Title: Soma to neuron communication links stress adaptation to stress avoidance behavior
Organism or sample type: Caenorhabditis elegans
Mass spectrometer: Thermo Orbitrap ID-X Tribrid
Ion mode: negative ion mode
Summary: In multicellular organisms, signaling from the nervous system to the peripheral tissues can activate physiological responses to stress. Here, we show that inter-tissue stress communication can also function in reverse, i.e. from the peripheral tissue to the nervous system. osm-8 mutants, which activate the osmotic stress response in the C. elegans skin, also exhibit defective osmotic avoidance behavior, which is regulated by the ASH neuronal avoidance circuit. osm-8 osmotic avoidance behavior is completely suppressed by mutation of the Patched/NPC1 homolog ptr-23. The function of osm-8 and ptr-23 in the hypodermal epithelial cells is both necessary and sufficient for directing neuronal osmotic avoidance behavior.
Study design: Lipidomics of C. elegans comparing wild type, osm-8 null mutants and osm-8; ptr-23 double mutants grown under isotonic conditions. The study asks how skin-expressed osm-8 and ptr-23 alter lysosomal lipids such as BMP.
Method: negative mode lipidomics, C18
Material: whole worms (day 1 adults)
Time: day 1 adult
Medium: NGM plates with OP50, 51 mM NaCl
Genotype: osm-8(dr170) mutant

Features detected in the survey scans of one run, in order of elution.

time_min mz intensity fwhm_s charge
2.42 489.269 1.6e5 12 1
2.42 575.108 1.2e5 14 -
2.42 596.334 8.6e4 9 -
2.42 732.409 5.4e4 14 -
2.42 503.213 4.0e4 70 -
2.44 561.255 4.6e4 122 -
2.44 605.281 4.2e4 27 -
2.44 365.182 3.8e4 35 -
2.47 558.281 1.0e5 11 -
2.47 405.186 3.9e4 12 -
2.50 565.067 1.3e5 11 -
2.50 493.033 1.1e5 17 -
2.50 377.164 6.4e4 9 -
2.50 660.349 4.6e4 8 -
2.50 513.270 4.1e4 46 -
2.50 437.203 3.8e4 24 -
2.52 532.304 2.0e5 8 -
2.52 573.291 3.9e4 52 -
2.57 295.228 2.4e5 30 1
2.57 339.200 1.0e5 8 -
2.57 369.086 7.9e4 26 -
2.57 427.110 5.8e4 9 -
2.60 506.288 1.4e5 8 -
2.60 620.356 7.8e4 6 -
2.60 690.398 6.0e4 6 -
2.60 392.156 3.8e4 14 -
2.60 353.197 3.8e4 30 -
2.62 501.074 1.6e5 24 -
2.62 430.354 1.0e5 12 -
2.62 591.302 5.0e4 105 -
2.65 519.085 5.6e4 20 -
2.65 582.081 5.0e4 20 -
2.65 305.248 3.7e4 44 -
2.67 273.186 2.0e5 15 1
2.67 676.382 7.4e4 23 -
2.70 346.259 4.2e4 11 -
2.70 321.192 4.2e4 90 -
2.70 415.160 4.0e4 29 -
2.70 281.103 3.7e4 30 -
2.72 504.273 2.0e5 8 -
2.72 515.126 8.8e4 23 1
2.72 318.220 8.4e4 12 -
2.72 702.398 5.5e4 29 -
2.72 284.122 4.7e4 30 -
2.75 404.280 1.8e5 11 -
2.75 328.249 1.2e5 8 -
2.75 720.409 1.1e5 12 -
2.75 282.244 1.0e5 11 -
2.75 300.254 6.5e4 11 -
2.75 323.259 5.8e4 38 -
2.75 593.318 3.9e4 24 -
2.77 372.275 1.3e5 12 -
2.77 301.160 1.0e5 8 -
2.77 383.222 8.6e4 14 -
2.77 502.074 7.5e4 26 -
2.77 503.072 4.6e4 18 -
2.77 439.110 4.4e4 14 -
2.77 511.400 4.1e4 9 -
2.77 388.205 4.0e4 85 -
2.80 546.281 8.5e4 11 -
2.83 312.254 1.9e5 12 -
2.83 475.327 4.0e4 14 -
2.83 523.276 4.0e4 41 -
2.83 551.307 3.7e4 18 -
2.85 604.362 2.6e5 9 1
2.85 648.349 1.4e5 8 -
2.85 799.008 8.7e4 9 -
2.85 561.292 8.3e4 15 -
2.85 473.275 8.2e4 21 -
2.85 521.288 6.0e4 27 -
2.85 573.292 5.9e4 23 -
2.85 652.383 5.0e4 9 -
2.85 485.348 4.0e4 21 -
2.88 441.108 1.3e5 6 -
2.88 599.220 8.1e4 11 -
2.88 543.281 6.3e4 12 -
2.88 559.313 5.9e4 71 -
2.88 432.232 5.8e4 65 -
2.88 559.276 4.7e4 47 -
2.88 309.280 4.4e4 29 -
2.88 477.307 3.8e4 20 -
2.88 416.237 3.8e4 46 -
2.90 487.255 2.5e5 14 1
2.90 397.136 2.1e5 11 -
2.90 516.157 1.4e5 9 -
2.90 593.099 9.2e4 9 -
2.90 379.125 6.8e4 18 -
2.90 501.343 4.1e4 12 -
2.93 362.186 2.3e5 11 -
2.93 330.265 1.3e5 11 -
2.93 752.435 8.3e4 9 -
2.93 339.139 5.8e4 8 -
2.93 443.247 5.7e4 6 -
2.93 579.302 4.4e4 11 -
2.93 535.239 4.3e4 58 -
2.93 420.232 4.3e4 38 -
2.93 543.317 4.1e4 38 -
2.93 445.171 4.1e4 9 -
2.93 437.363 4.0e4 17 -
2.93 555.279 3.9e4 14 -
2.93 487.077 3.8e4 15 -
2.95 423.202 1.8e5 11 -
2.95 337.143 1.6e5 11 -
2.95 603.339 1.2e5 8 -
2.95 340.293 8.4e4 37 -
2.95 665.387 5.8e4 17 -
2.95 345.119 5.1e4 61 -
2.95 321.243 4.5e4 21 -
2.95 539.271 4.4e4 58 -
2.95 459.187 4.2e4 114 -
2.98 634.372 2.2e5 8 1
2.98 458.854 1.6e5 11 -
2.98 456.856 1.2e5 11 -
2.98 460.851 6.3e4 11 -
2.98 589.286 5.1e4 88 -
2.98 477.197 4.5e4 11 -
2.98 499.254 4.3e4 30 -
3.00 389.327 2.3e5 11 1
3.00 457.102 7.0e4 11 -
3.00 768.429 6.2e4 11 -
3.00 708.409 5.1e4 12 -
3.03 597.289 1.6e5 18 1
3.05 439.305 5.0e4 43 -
3.08 492.273 1.3e5 8 -
3.08 364.204 7.2e4 14 -
3.10 665.061 1.1e5 6 -
3.10 650.367 5.0e4 15 -
3.13 554.346 2.2e5 9 1
3.13 409.208 3.9e4 14 -
3.15 734.424 2.4e5 12 1
3.15 350.246 1.4e5 11 -
3.15 377.164 7.4e4 11 -
3.15 437.148 5.5e4 6 -
3.15 760.440 4.8e4 11 -
3.15 290.132 4.1e4 9 -
3.18 425.185 1.7e5 8 -
3.18 365.164 1.6e5 12 -
3.18 413.094 7.8e4 8 -
3.18 367.321 5.1e4 24 -
3.18 479.213 4.2e4 9 -
3.18 607.297 4.1e4 46 -
3.21 377.265 1.5e5 11 -
3.21 573.330 1.1e5 11 -
3.21 360.275 1.0e5 9 -
3.21 563.271 8.5e4 23 -
3.21 642.300 8.4e4 9 -
3.21 641.090 8.3e4 216 -
3.21 383.171 6.9e4 59 -
3.21 346.259 6.0e4 12 -
3.21 485.312 6.0e4 38 -
3.21 515.126 5.8e4 12 -
3.21 427.270 5.4e4 56 -
3.21 529.265 5.2e4 87 -
3.21 404.200 4.9e4 37 -
3.21 358.195 4.9e4 91 -
3.21 434.211 4.6e4 123 -
3.23 1006.684 2.3e5 8 -
3.23 492.309 9.7e4 8 -
3.23 274.101 6.7e4 73 -
3.23 427.233 6.6e4 37 -
3.23 367.249 5.8e4 40 -
3.23 547.239 5.4e4 47 -
3.23 393.213 5.2e4 46 -
3.23 273.171 5.0e4 70 -
3.23 455.265 4.9e4 11 -
3.23 401.291 4.6e4 40 -
3.23 436.306 4.4e4 9 -
3.23 257.066 4.2e4 20 -
3.23 513.270 4.0e4 15 -
3.26 666.398 1.2e5 9 -
3.26 402.286 8.6e4 12 -
3.26 575.307 7.7e4 49 -
3.26 460.328 6.7e4 11 -
3.26 367.228 6.1e4 11 -
3.26 515.286 5.9e4 67 -
3.26 359.244 4.9e4 99 -
3.26 473.203 4.9e4 128 -
3.26 416.237 4.6e4 21 -
3.26 479.250 4.4e4 123 -
3.26 292.025 3.8e4 14 -
3.28 513.369 1.8e5 9 -
3.28 590.380 8.3e4 8 -
3.28 373.259 5.8e4 20 -
3.28 563.361 5.2e4 6 -
3.28 563.307 5.1e4 71 -
3.28 551.271 4.9e4 119 -
3.28 297.098 4.8e4 33 -
3.28 346.158 4.8e4 33 -
3.28 371.316 4.6e4 12 -
3.28 288.292 4.6e4 29 -
3.28 455.228 4.6e4 125 -
3.28 577.323 4.2e4 24 -
3.28 589.323 4.2e4 24 -
3.28 261.171 4.2e4 62 -
3.28 607.333 4.0e4 9 -
3.28 402.221 3.9e4 12 -
3.31 1115.797 2.7e5 6 -
3.31 573.390 1.7e5 9 1
3.31 411.275 8.8e4 32 -
3.31 344.280 8.7e4 9 -
3.31 662.365 7.7e4 9 -
3.31 591.302 6.1e4 20 -
3.31 531.244 6.0e4 117 -
3.31 575.271 5.4e4 59 -
3.31 549.255 5.4e4 117 -
3.31 360.174 5.3e4 114 -
3.31 331.212 5.1e4 23 -
3.31 431.265 4.9e4 68 -
3.31 499.254 4.6e4 12 -
3.31 311.113 4.5e4 30 -
3.31 503.213 4.1e4 30 -
3.33 310.239 1.3e5 11 -
3.33 766.450 7.4e4 9 -
3.33 690.398 6.3e4 27 -
3.33 517.229 6.2e4 58 -
3.33 462.242 5.2e4 85 -
3.33 577.286 4.7e4 132 -
3.33 321.192 4.7e4 12 -
3.36 682.393 9.4e4 9 -
3.36 421.217 5.0e4 8 -
3.36 435.187 4.6e4 26 -
3.36 267.160 4.5e4 18 -
3.36 300.153 4.2e4 17 -
3.38 447.064 2.4e5 15 1
3.38 638.367 1.1e5 6 -
3.38 696.408 6.6e4 8 -
3.38 457.157 6.5e4 6 -
3.38 481.229 4.1e4 14 -
3.41 585.330 1.1e5 6 -
3.41 507.030 7.4e4 18 -
3.43 560.296 1.7e5 6 -
3.43 760.440 6.0e4 11 -
3.43 591.338 4.4e4 64 -
3.46 484.331 2.6e5 6 -
3.46 541.411 6.8e4 49 -
3.46 562.314 6.0e4 8 -
3.46 537.343 4.6e4 8 -
3.48 664.383 1.8e5 11 -
3.48 774.455 1.4e5 8 1
3.48 461.312 1.2e5 14 -
3.48 325.238 1.1e5 67 -
3.48 561.330 1.1e5 14 -
3.48 339.254 9.7e4 26 -
3.48 285.243 9.7e4 26 -
3.48 451.283 7.6e4 8 -
3.48 499.291 6.1e4 12 -
3.48 382.296 5.6e4 6 -
3.48 497.348 5.4e4 30 -
3.48 469.317 4.3e4 11 -
3.51 437.290 2.1e5 15 1
3.51 575.093 2.1e5 14 1
3.51 513.129 1.6e5 12 -
3.51 403.161 7.6e4 18 -
3.51 425.290 6.2e4 75 -
3.51 315.218 5.4e4 38 -
3.51 429.285 5.0e4 15 -
3.51 411.202 3.9e4 15 -
3.51 603.302 3.7e4 14 -
3.54 435.151 2.1e5 11 -
3.54 706.430 1.8e5 11 1
3.54 576.330 1.4e5 8 -
3.54 439.342 1.0e5 32 -
3.54 399.275 8.8e4 56 -
3.54 960.544 8.4e4 41 -
3.54 620.356 8.0e4 20 -
3.54 483.332 7.3e4 40 -
3.54 423.311 5.7e4 20 -
3.54 381.264 5.4e4 23 -
3.54 334.159 4.8e4 12 -
3.56 313.238 2.2e5 26 -
3.56 301.226 2.1e5 8 -
3.56 283.228 1.8e5 50 -
3.56 383.280 1.7e5 26 1
3.56 353.269 1.5e5 29 -
3.56 441.322 1.2e5 24 -
3.56 369.264 1.1e5 41 -
3.56 385.295 1.1e5 29 -
3.56 299.223 1.0e5 56 -
3.56 724.440 1.0e5 11 -
3.56 471.369 9.1e4 34 -
3.56 539.395 9.0e4 53 -
3.56 483.405 8.0e4 47 -
3.56 399.311 7.4e4 32 -
3.56 541.374 7.2e4 23 -
3.56 443.301 6.6e4 61 -
3.56 426.330 6.3e4 43 -
3.56 499.327 5.7e4 27 -
3.56 515.322 5.0e4 58 -
3.56 563.307 5.0e4 12 -
3.56 391.233 5.0e4 49 -
3.56 358.195 4.8e4 12 -
3.56 437.327 4.3e4 17 -
3.59 648.388 2.5e5 8 -
3.59 487.327 2.1e5 9 -
3.59 397.332 1.8e5 40 1
3.59 361.132 1.2e5 11 -
3.59 372.275 1.1e5 8 -
3.59 455.337 9.8e4 37 -
3.59 722.424 9.7e4 9 -
3.59 552.330 8.6e4 8 -
3.59 663.357 8.0e4 6 -
3.59 828.466 7.4e4 34 -
3.59 745.449 6.9e4 12 -
3.59 323.259 6.8e4 29 -
3.59 409.295 6.8e4 53 -
3.59 485.348 6.2e4 35 -
3.59 511.364 5.9e4 55 -
3.59 339.181 5.6e4 21 -
3.59 575.344 5.4e4 49 -
3.59 720.409 5.4e4 12 -
3.59 309.280 5.0e4 27 -
3.59 405.249 4.1e4 23 -
3.61 467.374 2.2e5 43 1
3.61 704.414 2.2e5 15 1
3.61 646.505 2.0e5 6 -
3.61 413.327 1.9e5 37 -
3.61 469.353 1.7e5 26 -
3.61 469.389 1.7e5 34 -
3.61 453.358 1.6e5 37 -
3.61 340.293 1.6e5 38 -
3.61 427.342 1.5e5 27 -
3.61 497.384 1.5e5 34 -
3.61 441.358 1.2e5 18 -
3.61 530.197 1.1e5 8 -
3.61 465.223 1.1e5 8 -
3.61 660.387 1.1e5 17 -
3.61 467.337 9.3e4 23 -
3.61 442.107 9.2e4 8 -
3.61 548.297 8.7e4 8 -
3.61 513.379 8.2e4 31 -
3.61 569.137 8.1e4 12 -
3.61 481.353 7.3e4 43 -
3.61 555.390 7.2e4 24 -
3.61 527.395 7.2e4 34 -
3.61 583.421 6.8e4 35 -
3.61 816.466 6.6e4 12 -
3.61 327.290 6.5e4 23 -
3.61 465.358 6.2e4 11 -
3.61 527.431 5.7e4 26 -
3.61 443.337 5.5e4 21 -
3.61 357.301 5.5e4 11 -
3.61 571.421 5.0e4 6 -
3.64 602.346 2.2e5 6 -
3.64 301.202 1.9e5 14 -
3.64 371.280 1.8e5 29 -
3.64 396.218 1.7e5 6 -
3.64 325.275 1.6e5 47 -
3.64 367.285 1.6e5 32 -
3.64 383.316 1.5e5 29 -
3.64 313.275 1.2e5 31 -
3.64 483.369 1.2e5 41 1
3.64 539.431 1.2e5 55 -
3.64 411.311 1.2e5 41 -
3.64 288.994 1.2e5 37 -
3.64 625.468 1.0e5 24 -
3.64 553.447 9.9e4 67 -
3.64 550.314 8.3e4 18 -
3.64 551.431 8.3e4 44 -
3.64 397.295 8.0e4 41 -
3.64 569.442 7.5e4 53 -
3.64 341.306 7.4e4 59 -
3.64 493.389 7.1e4 38 -
3.64 282.244 6.9e4 6 -
3.64 618.341 6.9e4 21 -
3.64 944.548 6.8e4 32 -
3.64 328.257 6.4e4 24 -
3.64 453.322 5.6e4 32 -
3.64 281.176 4.9e4 18 -
3.64 525.343 4.7e4 9 -
3.66 652.383 1.4e5 17 -
3.66 730.429 1.3e5 17 -
3.66 553.411 7.8e4 50 -
3.66 609.473 6.1e4 56 -
3.66 315.254 5.9e4 58 -
3.66 463.255 4.5e4 15 -
3.69 564.344 2.3e5 8 -
3.69 353.306 2.0e5 38 -
3.69 355.285 1.8e5 27 -
3.69 507.030 1.3e5 8 -
3.69 509.384 1.2e5 27 -
3.69 646.372 8.4e4 8 -
3.69 525.379 7.6e4 32 -
3.69 513.416 7.1e4 31 -
3.69 858.477 6.3e4 44 -
3.69 471.332 5.8e4 58 -
3.69 346.260 5.6e4 49 -
3.69 441.285 5.6e4 58 -
3.71 413.290 2.6e5 12 1
3.71 405.222 2.3e5 8 -
3.71 720.445 2.1e5 9 1
3.71 738.456 2.0e5 6 -
3.71 311.259 1.9e5 35 -
3.71 425.327 1.8e5 46 -
3.71 439.379 1.5e5 43 -
3.71 357.264 1.0e5 24 -
3.71 423.348 9.0e4 43 -
3.71 381.301 8.4e4 44 -
3.71 842.481 7.6e4 40 -
3.71 926.538 7.4e4 27 -
3.71 451.342 6.7e4 43 -
